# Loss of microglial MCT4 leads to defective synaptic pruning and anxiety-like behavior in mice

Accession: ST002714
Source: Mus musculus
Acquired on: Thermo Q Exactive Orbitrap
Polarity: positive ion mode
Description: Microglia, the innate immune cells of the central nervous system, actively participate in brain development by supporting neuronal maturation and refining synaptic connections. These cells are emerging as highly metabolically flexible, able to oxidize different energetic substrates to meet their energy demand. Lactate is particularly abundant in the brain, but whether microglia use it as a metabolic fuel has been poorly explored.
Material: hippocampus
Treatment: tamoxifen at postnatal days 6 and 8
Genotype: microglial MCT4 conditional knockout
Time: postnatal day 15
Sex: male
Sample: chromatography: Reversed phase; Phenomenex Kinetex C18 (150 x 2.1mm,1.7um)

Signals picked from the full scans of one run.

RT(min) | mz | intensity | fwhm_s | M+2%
3.80 | 269.921 | 2.3e5 | 2 | -
3.80 | 142.991 | 2.2e5 | 4 | -
3.80 | 145.981 | 2.1e5 | 3 | -
3.80 | 289.927 | 2.0e5 | 2 | -
3.80 | 142.959 | 1.8e5 | 5 | -
3.80 | 212.032 | 1.5e5 | 5 | -
3.81 | 246.862 | 7.3e5 | 3 | -
3.81 | 133.033 | 7.1e5 | 3 | -
3.81 | 431.756 | 6.2e5 | 3 | -
3.81 | 132.032 | 6.0e5 | 3 | -
3.81 | 171.006 | 5.7e5 | 5 | -
3.81 | 430.748 | 5.7e5 | 4 | -
3.81 | 115.964 | 5.3e5 | 10 | -
3.81 | 151.036 | 5.2e5 | 4 | -
3.81 | 300.920 | 4.5e5 | 3 | -
3.81 | 234.459 | 4.4e5 | 3 | -
3.81 | 200.013 | 3.9e5 | 7 | -
3.81 | 296.146 | 3.9e5 | 4 | -
3.81 | 415.262 | 3.7e5 | 4 | -
3.81 | 106.029 | 3.6e5 | 6 | -
3.81 | 230.889 | 3.4e5 | 3 | -
3.81 | 732.554 | 3.4e5 | 4 | -
3.81 | 189.489 | 3.4e5 | 3 | -
3.81 | 67.996 | 3.1e5 | 3 | -
3.81 | 133.993 | 3.1e5 | 8 | -
3.81 | 142.984 | 3.0e5 | 3 | -
3.81 | 95.973 | 3.0e5 | 3 | -
3.81 | 392.259 | 2.9e5 | 3 | -
3.81 | 420.763 | 2.7e5 | 3 | -
3.81 | 69.495 | 2.5e5 | 3 | -
3.81 | 422.762 | 2.4e5 | 3 | -
3.81 | 166.487 | 2.4e5 | 3 | -
3.81 | 444.764 | 2.3e5 | 4 | -
3.81 | 336.909 | 2.1e5 | 2 | -
3.81 | 197.001 | 1.8e5 | 7 | -
3.81 | 92.503 | 1.7e5 | 6 | -
3.81 | 504.720 | 1.4e5 | 2 | -
3.81 | 211.004 | 1.4e5 | 6 | -
3.81 | 399.770 | 7.3e5 | 3 | -
3.81 | 90.005 | 5.1e5 | 3 | -
3.81 | 183.982 | 4.2e5 | 3 | -
3.81 | 310.162 | 3.7e5 | 4 | -
3.81 | 185.989 | 3.6e5 | 2 | -
3.81 | 116.015 | 3.6e5 | 5 | -
3.81 | 104.532 | 3.0e5 | 2 | -
3.81 | 94.547 | 2.7e5 | 3 | -
3.81 | 472.735 | 2.1e5 | 3 | -
3.81 | 421.771 | 2.0e5 | 3 | -
3.81 | 206.014 | 1.8e5 | 4 | -
3.82 | 100.011 | 5.1e5 | 11 | -
3.82 | 119.014 | 3.1e5 | 14 | -
3.82 | 237.020 | 2.5e5 | 7 | -
3.82 | 496.339 | 1.9e5 | 4 | -
3.82 | 89.003 | 1.8e5 | 3 | -
3.82 | 125.046 | 1.6e5 | 3 | -
3.82 | 181.503 | 1.5e5 | 3 | -
3.82 | 194.975 | 1.4e5 | 6 | -
3.82 | 193.504 | 4.9e5 | 3 | -
3.82 | 134.530 | 3.5e5 | 4 | -
3.82 | 93.504 | 2.1e5 | 3 | -
3.82 | 112.955 | 2.0e5 | 6 | -
3.82 | 191.014 | 1.9e5 | 4 | -
3.82 | 290.609 | 1.6e5 | 3 | -
3.83 | 175.492 | 6.1e5 | 4 | -
3.83 | 124.956 | 5.6e5 | 7 | -
3.83 | 150.996 | 5.5e5 | 16 | -
3.83 | 119.523 | 5.3e5 | 5 | -
3.83 | 95.044 | 5.2e5 | 6 | -
3.83 | 190.979 | 4.8e5 | 5 | -
3.83 | 133.033 | 4.8e5 | 4 | -
3.83 | 174.002 | 4.3e5 | 3 | -
3.83 | 162.472 | 4.2e5 | 3 | -
3.83 | 115.016 | 4.1e5 | 4 | -
3.83 | 161.495 | 3.5e5 | 2 | -
3.83 | 288.641 | 3.0e5 | 3 | -
3.83 | 341.924 | 3.0e5 | 5 | -
3.83 | 95.060 | 2.8e5 | 4 | -
3.83 | 291.647 | 2.8e5 | 3 | -
3.83 | 408.759 | 2.6e5 | 4 | -
3.83 | 192.976 | 2.4e5 | 4 | -
3.83 | 157.994 | 2.3e5 | 15 | -
3.83 | 407.250 | 2.2e5 | 4 | -
3.83 | 82.019 | 2.1e5 | 5 | -
3.83 | 398.762 | 1.9e5 | 3 | -
3.83 | 100.932 | 1.8e5 | 4 | -
3.83 | 166.004 | 1.7e5 | 6 | -
3.83 | 97.076 | 1.5e5 | 4 | -
3.83 | 320.884 | 5.0e5 | 6 | -
3.83 | 211.988 | 4.5e5 | 4 | -
3.83 | 192.022 | 3.9e5 | 10 | -
3.83 | 275.938 | 2.7e5 | 4 | -
3.83 | 316.891 | 2.2e5 | 4 | -
3.83 | 321.886 | 2.0e5 | 2 | -
3.83 | 544.339 | 1.9e5 | 3 | -
3.83 | 126.006 | 1.7e5 | 6 | -
3.83 | 166.999 | 1.4e5 | 3 | -
3.83 | 153.033 | 1.2e5 | 2 | -
3.84 | 140.951 | 4.9e5 | 9 | -
3.84 | 385.754 | 1.7e5 | 3 | -
3.84 | 98.995 | 1.7e5 | 20 | -
3.84 | 194.005 | 1.5e5 | 3 | -
3.84 | 150.988 | 1.3e5 | 7 | -
3.84 | 119.527 | 1.3e5 | 3 | -
3.84 | 195.025 | 1.1e5 | 6 | -
3.84 | 302.914 | 4.7e5 | 6 | -
3.84 | 137.038 | 3.2e5 | 3 | -
3.84 | 308.858 | 2.6e5 | 3 | -
3.84 | 157.029 | 1.5e5 | 5 | -
3.84 | 108.523 | 1.3e5 | 4 | -
3.84 | 202.509 | 1.1e5 | 3 | -
3.85 | 170.961 | 5.1e5 | 6 | -
3.85 | 81.045 | 3.0e5 | 18 | -
3.85 | 217.979 | 2.5e5 | 4 | -
3.85 | 176.953 | 1.7e5 | 4 | -
3.85 | 80.050 | 1.3e5 | 10 | -
3.85 | 156.984 | 1.0e5 | 6 | -
3.86 | 568.339 | 1.2e5 | 2 | -
3.86 | 131.930 | 4.5e5 | 6 | -
3.86 | 125.530 | 2.6e5 | 5 | -
3.86 | 224.988 | 2.1e5 | 7 | -
3.86 | 139.012 | 2.0e5 | 9 | -
3.86 | 173.956 | 1.3e5 | 3 | -
3.86 | 325.920 | 1.2e5 | 3 | -
3.86 | 193.007 | 1.1e5 | 3 | -
3.87 | 165.983 | 5.1e5 | 19 | -
3.87 | 91.007 | 4.2e5 | 2 | -
3.87 | 168.999 | 3.4e5 | 7 | -
3.87 | 221.994 | 1.9e5 | 4 | -
3.87 | 148.061 | 1.6e5 | 5 | -
3.87 | 139.023 | 1.6e5 | 2 | -
3.87 | 109.925 | 1.3e5 | 7 | -
3.87 | 171.518 | 1.0e5 | 3 | -
3.87 | 282.910 | 1.0e5 | 8 | -
3.87 | 130.492 | 9.2e4 | 3 | -
3.87 | 282.131 | 8.0e4 | 3 | -
3.87 | 122.552 | 2.1e5 | 3 | -
3.87 | 304.911 | 1.6e5 | 3 | -
3.87 | 174.957 | 1.4e5 | 6 | -
3.87 | 109.027 | 1.4e5 | 3 | -
3.88 | 116.002 | 1.1e5 | 2 | -
3.88 | 98.016 | 1.0e5 | 3 | -
3.88 | 83.052 | 1.0e5 | 4 | -
3.88 | 115.522 | 1.0e5 | 4 | -
3.89 | 151.006 | 3.9e5 | 11 | -
3.89 | 154.980 | 2.1e5 | 7 | -
3.89 | 198.011 | 1.5e5 | 5 | -
3.89 | 124.041 | 1.0e5 | 5 | -
3.90 | 82.022 | 4.8e5 | 5 | -
3.90 | 102.030 | 3.7e5 | 2 | -
3.90 | 196.007 | 1.2e5 | 2 | -
3.91 | 83.058 | 7.7e5 | 4 | -
3.91 | 173.030 | 4.0e5 | 12 | -
3.91 | 200.033 | 1.6e5 | 14 | -
3.91 | 173.957 | 1.2e5 | 5 | -
3.91 | 126.990 | 1.1e5 | 9 | -
3.91 | 468.308 | 7.6e4 | 3 | -
3.91 | 172.038 | 1.0e5 | 3 | -
3.91 | 116.107 | 9.9e4 | 16 | -
3.93 | 165.994 | 1.4e5 | 20 | -
3.93 | 103.034 | 1.0e5 | 15 | -
3.93 | 193.989 | 1.9e5 | 12 | -
3.93 | 182.962 | 1.4e5 | 14 | -
3.93 | 169.009 | 1.1e5 | 6 | -
3.93 | 110.526 | 9.9e4 | 3 | -
3.93 | 159.990 | 9.5e4 | 11 | -
3.93 | 114.961 | 6.4e4 | 1 | -
3.94 | 200.985 | 1.2e5 | 8 | -
3.94 | 134.530 | 1.1e5 | 5 | -
3.94 | 155.004 | 1.0e5 | 3 | -
3.94 | 131.024 | 7.2e4 | 2 | -
3.94 | 111.541 | 5.6e5 | 3 | -
3.94 | 122.552 | 1.6e5 | 5 | -
3.95 | 109.026 | 9.4e4 | 2 | -
3.95 | 225.987 | 9.0e4 | 19 | -
3.95 | 110.053 | 9.0e4 | 5 | -
3.95 | 154.973 | 7.1e4 | 2 | -
3.95 | 145.035 | 5.4e5 | 17 | -
3.95 | 182.994 | 2.7e5 | 4 | -
3.95 | 183.982 | 1.8e5 | 2 | -
3.95 | 294.000 | 1.2e5 | 13 | -
3.95 | 159.006 | 1.2e5 | 8 | -
3.95 | 172.038 | 1.2e5 | 5 | -
3.95 | 230.962 | 1.1e5 | 9 | -
3.95 | 185.007 | 9.8e4 | 3 | -
3.95 | 117.028 | 8.1e4 | 6 | -
3.96 | 72.937 | 3.7e5 | 4 | -
3.96 | 156.508 | 1.7e5 | 9 | -
3.96 | 179.991 | 1.2e5 | 11 | -
3.96 | 131.022 | 1.2e5 | 12 | -
3.96 | 136.062 | 9.9e4 | 13 | -
3.97 | 72.081 | 1.2e5 | 3 | -
3.97 | 127.023 | 1.1e5 | 4 | -
3.98 | 77.999 | 5.7e5 | 10 | -
3.98 | 212.012 | 4.6e5 | 14 | -
3.98 | 247.943 | 4.1e5 | 15 | -
3.98 | 90.977 | 3.3e5 | 11 | -
3.98 | 182.979 | 2.3e5 | 5 | -
3.98 | 124.059 | 1.6e5 | 3 | -
3.98 | 103.532 | 1.5e5 | 5 | -
3.98 | 161.495 | 1.1e5 | 3 | -
3.98 | 104.071 | 1.1e5 | 23 | -
3.98 | 167.006 | 1.1e5 | 5 | -
3.98 | 212.974 | 1.1e5 | 4 | -
3.98 | 89.011 | 1.0e5 | 8 | -
3.98 | 156.984 | 6.8e4 | 2 | -
3.98 | 124.040 | 5.1e4 | 4 | -
3.98 | 123.550 | 1.5e5 | 2 | -
3.98 | 184.485 | 1.3e5 | 3 | -
3.98 | 243.017 | 1.1e5 | 7 | -
3.98 | 92.504 | 1.0e5 | 3 | -
3.98 | 142.027 | 9.3e4 | 11 | -
3.98 | 150.056 | 8.8e4 | 9 | -
3.98 | 142.984 | 8.6e4 | 8 | -
3.98 | 202.510 | 8.3e4 | 5 | -
3.99 | 85.067 | 1.0e5 | 7 | -
4.00 | 132.004 | 8.9e4 | 3 | -
4.00 | 72.937 | 3.1e5 | 2 | -
4.00 | 99.514 | 1.1e5 | 10 | -
4.01 | 111.541 | 7.6e5 | 4 | -
4.01 | 183.986 | 2.4e5 | 4 | -
4.01 | 126.537 | 1.3e5 | 5 | -
4.01 | 169.017 | 6.5e4 | 3 | -
4.02 | 82.022 | 4.5e5 | 4 | -
4.02 | 161.050 | 1.1e5 | 13 | -
4.02 | 109.516 | 1.0e5 | 3 | -
4.02 | 154.985 | 6.8e5 | 5 | -
4.02 | 115.964 | 4.9e5 | 5 | -
4.02 | 207.985 | 3.4e5 | 19 | -
4.02 | 275.960 | 2.4e5 | 13 | -
4.02 | 194.118 | 2.1e5 | 13 | -
4.02 | 137.046 | 1.9e5 | 18 | -
4.02 | 101.984 | 1.6e5 | 7 | -
4.02 | 110.004 | 1.0e5 | 8 | -
4.02 | 113.518 | 1.0e5 | 2 | -
4.02 | 173.078 | 9.7e4 | 9 | -
4.02 | 94.065 | 7.9e4 | 15 | -
4.02 | 330.916 | 7.4e4 | 4 | -
4.02 | 202.016 | 7.0e4 | 6 | -
4.02 | 114.961 | 6.9e4 | 6 | -
4.02 | 103.534 | 6.5e4 | 3 | -
4.02 | 91.025 | 6.2e4 | 3 | -
4.03 | 102.031 | 3.9e5 | 10 | -
4.03 | 247.965 | 1.3e5 | 17 | -
4.03 | 122.543 | 1.0e5 | 4 | -
4.03 | 124.041 | 9.9e4 | 8 | -
4.03 | 155.004 | 9.4e4 | 6 | -
4.03 | 231.971 | 6.4e4 | 10 | -
4.04 | 133.033 | 1.0e5 | 3 | -
4.04 | 122.552 | 1.1e5 | 4 | -
4.04 | 89.003 | 9.3e4 | 2 | -
4.05 | 348.071 | 1.5e5 | 11 | -
4.05 | 139.024 | 1.3e5 | 2 | -
4.05 | 183.982 | 1.2e5 | 4 | -
4.05 | 89.506 | 7.2e5 | 8 | -
4.05 | 72.937 | 3.9e5 | 3 | -
4.05 | 110.028 | 1.5e5 | 11 | -
4.05 | 331.915 | 1.0e5 | 9 | -
4.05 | 130.050 | 8.7e4 | 10 | -
4.05 | 114.055 | 7.9e4 | 4 | -
4.05 | 109.516 | 6.3e4 | 2 | -
4.05 | 188.979 | 6.1e4 | 3 | -
4.06 | 82.022 | 5.0e5 | 3 | -
4.06 | 91.505 | 3.3e5 | 11 | -
4.06 | 168.484 | 2.2e5 | 4 | -
4.06 | 139.013 | 1.7e5 | 10 | -
4.06 | 133.033 | 1.5e5 | 3 | -
4.06 | 201.991 | 1.3e5 | 4 | -
4.06 | 154.978 | 1.0e5 | 7 | -
4.06 | 227.011 | 9.4e4 | 5 | -
4.06 | 156.984 | 8.9e4 | 5 | -
4.06 | 182.996 | 8.8e4 | 7 | -
4.06 | 117.028 | 7.0e4 | 3 | -
4.06 | 70.013 | 4.0e5 | 11 | -
4.06 | 128.071 | 4.7e4 | 2 | -
4.08 | 115.964 | 4.3e5 | 3 | -
4.08 | 72.937 | 2.6e5 | 2 | -
4.08 | 138.495 | 7.5e5 | 14 | -
4.08 | 140.011 | 6.5e5 | 15 | -
4.08 | 147.971 | 2.0e5 | 2 | -
4.08 | 119.037 | 1.9e5 | 9 | -
4.08 | 132.035 | 1.9e5 | 2 | -
4.08 | 94.547 | 1.5e5 | 7 | -
4.08 | 188.458 | 1.2e5 | 14 | -
4.08 | 339.904 | 1.1e5 | 8 | -
4.08 | 77.043 | 7.0e4 | 3 | -
4.08 | 176.499 | 6.5e4 | 4 | -
4.08 | 119.957 | 4.8e4 | 3 | -
4.08 | 105.954 | 4.6e4 | 10 | -
4.09 | 260.011 | 1.4e5 | 11 | -
4.09 | 196.039 | 1.3e5 | 10 | -
4.09 | 170.981 | 9.2e4 | 6 | -
4.09 | 147.984 | 7.5e4 | 5 | -
4.09 | 316.915 | 6.5e4 | 3 | -
4.09 | 154.984 | 5.5e5 | 5 | -
4.09 | 277.965 | 3.1e5 | 12 | -
4.09 | 186.118 | 1.2e5 | 3 | -
4.09 | 139.024 | 1.2e5 | 4 | -
4.09 | 115.017 | 1.2e5 | 2 | -
4.09 | 242.983 | 9.8e4 | 11 | -
4.09 | 120.015 | 8.5e4 | 7 | -
4.09 | 172.996 | 7.3e4 | 4 | -
4.09 | 294.863 | 6.6e4 | 6 | -
4.09 | 118.065 | 5.1e4 | 3 | -
4.10 | 115.964 | 4.6e5 | 1 | -
4.10 | 126.990 | 1.4e5 | 3 | -
4.10 | 232.961 | 1.4e5 | 12 | -
4.10 | 113.517 | 1.2e5 | 4 | -
4.10 | 112.956 | 7.2e4 | 16 | -
4.10 | 260.924 | 7.1e4 | 3 | -
4.10 | 122.552 | 8.4e4 | 3 | -
4.10 | 155.006 | 7.7e4 | 4 | -
4.10 | 231.952 | 5.9e4 | 3 | -
4.11 | 141.051 | 6.2e4 | 6 | -
4.11 | 70.013 | 3.7e5 | 2 | -
4.11 | 228.986 | 5.5e4 | 10 | -
4.12 | 151.022 | 7.1e4 | 3 | -
4.12 | 132.035 | 1.2e5 | 4 | -
4.12 | 103.955 | 1.0e5 | 12 | -
4.12 | 391.284 | 5.8e4 | 7 | -
4.13 | 209.970 | 9.8e4 | 10 | -
4.13 | 84.067 | 5.9e4 | 3 | -
4.13 | 156.976 | 5.7e4 | 2 | -
4.13 | 162.998 | 3.0e5 | 16 | -
4.13 | 249.970 | 1.5e5 | 12 | -
4.13 | 100.932 | 7.9e4 | 9 | -
4.13 | 109.990 | 7.4e4 | 9 | -
4.13 | 142.070 | 7.1e4 | 4 | -
4.13 | 188.979 | 5.3e4 | 3 | -
4.13 | 227.011 | 5.3e4 | 5 | -
4.14 | 130.509 | 3.2e5 | 17 | -
4.14 | 197.993 | 3.0e5 | 11 | -
4.14 | 72.937 | 2.5e5 | 2 | -
4.14 | 193.974 | 1.5e5 | 8 | -
4.14 | 299.913 | 1.5e5 | 11 | -
4.14 | 112.021 | 1.4e5 | 5 | -
4.14 | 180.471 | 8.8e4 | 5 | -
4.14 | 113.007 | 8.6e4 | 5 | -
4.14 | 235.960 | 7.6e4 | 21 | -
4.14 | 167.006 | 7.3e4 | 7 | -
4.14 | 191.978 | 6.6e4 | 10 | -
4.14 | 120.015 | 6.6e4 | 4 | -
4.14 | 316.915 | 5.0e4 | 9 | -
4.14 | 144.102 | 4.6e4 | 2 | -
4.14 | 110.017 | 5.8e5 | 3 | -
4.14 | 304.892 | 2.9e5 | 13 | -
4.14 | 190.993 | 2.4e5 | 14 | -
4.14 | 217.999 | 1.2e5 | 7 | -
4.14 | 89.011 | 5.9e4 | 3 | -
4.15 | 154.984 | 4.7e5 | 7 | -
4.15 | 115.964 | 3.9e5 | 4 | -
4.15 | 236.939 | 3.6e5 | 26 | -
4.15 | 72.081 | 3.1e5 | 24 | -
4.15 | 169.998 | 1.4e5 | 11 | -
4.15 | 189.980 | 1.4e5 | 13 | -
4.15 | 159.965 | 1.1e5 | 8 | -
4.15 | 184.961 | 8.9e4 | 19 | -
4.15 | 260.924 | 7.5e4 | 7 | -
4.15 | 125.972 | 6.4e4 | 11 | -
4.15 | 129.954 | 6.3e4 | 12 | -
4.15 | 243.017 | 5.9e4 | 5 | -
4.15 | 199.181 | 5.6e4 | 2 | -
4.15 | 261.917 | 5.0e4 | 3 | -
4.15 | 303.884 | 5.0e4 | 4 | -
4.15 | 159.990 | 4.9e4 | 4 | -
4.16 | 214.004 | 2.6e5 | 13 | -
4.16 | 129.951 | 6.8e4 | 14 | -
4.16 | 129.536 | 6.1e4 | 3 | -
4.17 | 70.013 | 5.3e5 | 3 | -
4.17 | 112.520 | 2.3e5 | 4 | -
4.17 | 238.928 | 1.6e5 | 18 | -
4.17 | 288.920 | 1.2e5 | 9 | -
4.17 | 307.083 | 1.0e5 | 3 | -
4.17 | 126.537 | 7.9e4 | 6 | -
4.17 | 124.042 | 6.6e4 | 6 | -
4.17 | 303.058 | 6.1e4 | 5 | -
4.17 | 536.165 | 6.0e4 | 16 | -
4.17 | 117.935 | 5.9e4 | 25 | -
4.17 | 131.011 | 5.6e4 | 6 | -
4.17 | 147.984 | 5.3e4 | 5 | -
4.17 | 140.962 | 4.6e4 | 5 | -
4.17 | 90.507 | 4.2e5 | 5 | -
4.17 | 115.964 | 4.2e5 | 2 | -
4.17 | 210.933 | 8.5e4 | 11 | -
4.17 | 192.056 | 7.3e4 | 7 | -
4.17 | 168.010 | 7.2e4 | 6 | -
4.17 | 208.944 | 6.3e4 | 2 | -
4.17 | 139.076 | 6.2e4 | 6 | -
4.17 | 82.519 | 6.0e4 | 2 | -
4.17 | 251.959 | 5.9e4 | 9 | -
4.17 | 141.994 | 4.7e4 | 3 | -
4.17 | 176.499 | 4.1e4 | 3 | -
4.18 | 156.966 | 2.1e5 | 25 | -
4.18 | 236.957 | 9.1e4 | 12 | -
4.18 | 279.954 | 7.6e4 | 7 | -
4.18 | 117.982 | 6.7e4 | 4 | -
4.19 | 127.023 | 7.0e4 | 4 | -
4.19 | 187.960 | 5.9e4 | 7 | -
4.19 | 174.977 | 3.3e4 | 3 | -
4.20 | 82.022 | 3.5e5 | 4 | -
4.20 | 204.967 | 1.2e5 | 20 | -
